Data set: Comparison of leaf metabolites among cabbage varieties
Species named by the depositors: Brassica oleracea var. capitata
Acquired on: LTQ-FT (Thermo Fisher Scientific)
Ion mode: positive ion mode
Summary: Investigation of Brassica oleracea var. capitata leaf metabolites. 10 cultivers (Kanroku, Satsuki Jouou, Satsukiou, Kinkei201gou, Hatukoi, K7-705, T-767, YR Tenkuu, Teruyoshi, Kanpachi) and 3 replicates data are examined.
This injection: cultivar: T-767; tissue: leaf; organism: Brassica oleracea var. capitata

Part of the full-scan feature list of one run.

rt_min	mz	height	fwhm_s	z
13.17	195.087	1.4e4	13	-
13.17	812.417	1.0e4	23	-
13.17	610.295	9.9e3	41	-
13.20	540.946	3.8e4	82	-
13.20	308.269	1.4e4	21	-
13.20	541.281	1.4e4	85	-
13.20	172.133	8.9e3	34	-
13.20	540.927	6.7e3	44	-
13.23	539.605	1.1e4	13	-
13.23	613.210	4.8e3	9	-
13.27	381.035	1.7e4	13	-
13.27	611.214	5.5e3	15	-
13.32	224.011	8.1e3	23	-
13.35	249.206	1.8e4	19	-
13.35	173.128	9.1e3	26	-
13.38	308.269	1.2e4	40	-
13.38	1104.704	8.3e3	56	-
13.42	324.207	1.2e4	40	-
13.45	609.235	7.0e3	62	-
13.45	611.262	4.9e3	11	-
13.48	236.184	4.0e4	98	-
13.48	223.582	9.7e3	21	-
13.51	223.584	8.5e3	31	-
13.51	294.263	8.3e3	22	-
13.51	267.236	7.3e3	38	-
13.56	508.148	3.7e4	17	1
13.56	207.159	8.4e3	20	-
13.56	811.899	6.6e3	16	-
13.56	469.361	4.8e3	20	-
13.59	540.611	4.0e4	49	-
13.59	360.132	2.1e4	9	-
13.59	224.011	8.3e3	15	-
13.63	274.006	1.4e4	47	-
13.66	325.132	3.8e4	6	-
13.66	249.206	1.9e4	16	-
13.69	320.133	1.7e4	15	-
13.72	360.132	3.5e4	9	-
13.72	325.145	1.6e4	6	-
13.72	224.011	8.2e3	12	-
13.80	320.134	1.8e4	11	-
13.80	294.263	1.0e4	23	-
13.80	1119.646	9.6e3	89	-
13.83	1118.764	6.2e3	15	-
13.87	328.160	2.9e4	8	-
13.87	551.852	1.3e4	48	-
13.87	382.037	4.0e3	16	-
13.90	508.148	3.5e4	8	-
13.90	198.185	1.6e4	33	-
13.90	539.621	1.2e4	38	-
13.90	324.207	1.1e4	27	-
13.90	1121.731	9.2e3	45	-
13.90	143.118	9.0e3	57	-
13.90	810.953	4.8e3	20	-
13.93	540.593	8.1e3	16	-
13.96	376.046	1.1e4	67	-
13.96	811.894	7.1e3	15	-
14.00	539.614	1.3e4	22	-
14.05	412.195	2.7e4	12	-
14.05	359.752	1.0e4	27	-
14.05	1148.756	7.4e3	16	-
14.05	613.212	6.7e3	21	-
14.08	1101.736	7.6e3	16	-
14.08	379.029	7.3e3	97	-
14.08	222.037	6.1e3	26	-
14.11	379.038	4.4e4	78	-
14.11	267.097	2.6e4	12	-
14.11	195.087	1.5e4	41	-
14.11	380.037	1.2e4	21	-
14.11	519.171	8.6e3	21	-
14.11	223.585	6.4e3	21	-
14.11	267.236	6.1e3	16	-
14.11	378.018	4.6e3	36	-
14.17	381.035	2.0e4	45	-
14.17	274.006	1.3e4	20	-
14.20	489.160	1.6e4	10	-
14.20	328.088	1.6e4	10	-
14.20	224.185	1.3e4	9	-
14.20	442.098	1.3e4	10	-
14.20	236.180	7.7e3	111	-
14.24	320.134	2.4e4	14	-
14.24	269.810	1.0e4	34	-
14.28	249.206	1.9e4	39	-
14.28	223.591	8.2e3	34	-
14.28	811.878	7.0e3	35	-
14.31	1118.645	1.4e4	113	-
14.31	359.748	1.1e4	36	-
14.31	539.631	1.1e4	34	-
14.34	474.106	3.3e4	12	-
14.34	224.012	1.1e4	19	-
14.34	811.903	9.3e3	10	-
14.38	337.160	3.4e4	19	-
14.38	172.133	6.9e3	51	-
14.41	540.612	3.8e4	12	-
14.41	249.206	1.7e4	24	-
14.41	337.153	6.7e3	14	-
14.44	224.185	1.9e4	34	-
14.44	324.207	1.2e4	35	-
14.47	412.192	3.2e4	6	-
14.47	191.121	2.1e4	6	-
14.47	1125.680	6.4e3	8	-
14.51	308.000	1.2e4	10	-
14.54	191.121	2.8e4	17	-
14.54	146.063	1.2e4	11	-
14.57	163.090	2.2e4	17	-
14.61	811.401	2.8e4	40	-
14.61	1139.649	2.1e4	24	-
14.64	576.130	3.2e4	15	-
14.64	795.220	2.7e4	8	-
14.64	381.035	1.9e4	32	-
14.67	610.260	2.6e4	292	-
14.67	337.212	2.4e4	12	-
14.67	1102.626	1.2e4	11	-
14.69	610.295	1.2e4	32	-
14.72	1101.736	8.9e3	16	-
14.72	810.452	8.2e3	44	-
14.75	195.087	1.4e4	16	-
14.77	471.109	4.0e4	11	-
14.84	443.207	1.8e4	23	-
14.84	1121.729	1.2e4	18	-
14.84	380.037	1.1e4	18	-
14.87	429.131	4.2e4	9	-
14.87	385.106	4.1e4	11	-
14.87	499.116	1.5e4	8	-
14.87	223.587	1.2e4	21	-
14.87	294.263	1.1e4	17	-
14.87	482.074	1.1e4	10	-
14.93	381.035	1.8e4	10	-
14.93	143.118	1.2e4	18	-
14.96	198.185	1.2e4	7	-
14.96	268.061	7.8e3	20	-
14.96	540.601	7.6e3	12	-
14.99	540.611	4.2e4	110	-
14.99	812.407	8.1e3	15	-
15.02	346.094	1.8e4	10	-
15.02	220.117	1.7e4	11	-
15.02	249.206	1.5e4	13	-
15.02	199.029	6.4e3	10	-
15.07	220.118	3.9e4	10	-
15.07	143.118	1.0e4	31	-
15.09	220.114	1.2e4	7	-
15.09	1118.763	9.7e3	35	-
15.12	412.196	1.4e4	11	-
15.12	1102.623	8.9e3	56	-
15.12	379.029	8.8e3	15	-
15.12	818.372	6.3e3	21	-
15.15	382.029	1.9e4	34	-
15.15	207.159	7.9e3	26	-
15.15	166.086	4.2e3	9	-
15.18	381.035	2.0e4	13	-
15.18	641.270	1.2e4	26	-
15.18	551.853	1.0e4	41	-
15.21	354.075	4.3e4	10	-
15.21	354.070	3.0e4	10	-
15.21	249.206	1.7e4	10	-
15.21	199.987	1.4e4	8	-
15.21	811.903	1.2e4	5	2
15.21	294.264	1.0e4	11	-
15.24	318.154	1.9e4	13	-
15.24	198.185	1.4e4	13	-
15.28	609.233	6.0e3	12	-
15.31	506.186	1.8e4	9	-
15.31	199.029	9.5e3	27	-
15.34	469.353	4.2e4	34	-
15.34	236.184	3.7e4	14	-
15.34	610.305	8.6e3	82	-
15.34	324.207	6.3e3	12	-
15.37	294.263	1.1e4	7	-
15.37	235.173	5.2e3	25	-
15.40	223.590	1.0e4	42	-
15.40	308.269	7.2e3	26	-
15.43	472.211	3.2e4	14	-
15.43	381.035	2.2e4	21	-
15.43	224.185	1.9e4	35	-
15.43	198.185	1.1e4	12	-
15.46	249.206	1.6e4	19	-
15.46	566.207	1.2e4	10	-
15.46	612.288	1.2e4	14	-
15.46	472.226	1.1e4	10	-
15.46	380.037	1.1e4	20	-
15.51	308.000	1.3e4	25	-
15.51	274.006	1.1e4	42	-
15.54	610.273	1.9e4	92	-
15.54	762.195	1.9e4	12	-
15.54	236.179	9.3e3	78	-
15.54	810.452	8.4e3	31	-
15.54	811.438	6.1e3	19	-
15.57	789.208	2.0e4	6	-
15.57	811.903	1.2e4	20	-
15.60	294.263	1.4e4	12	-
15.60	199.108	1.2e4	9	-
15.60	143.118	1.1e4	18	-
15.63	324.207	1.2e4	17	-
15.66	236.184	3.3e4	7	-
15.69	249.206	1.9e4	10	-
15.69	341.134	1.5e4	14	-
15.74	485.104	4.0e4	10	-
15.74	485.127	1.0e4	14	-
15.74	1119.767	5.8e3	22	-
15.77	223.586	9.5e3	16	-
15.77	380.042	5.1e3	18	-
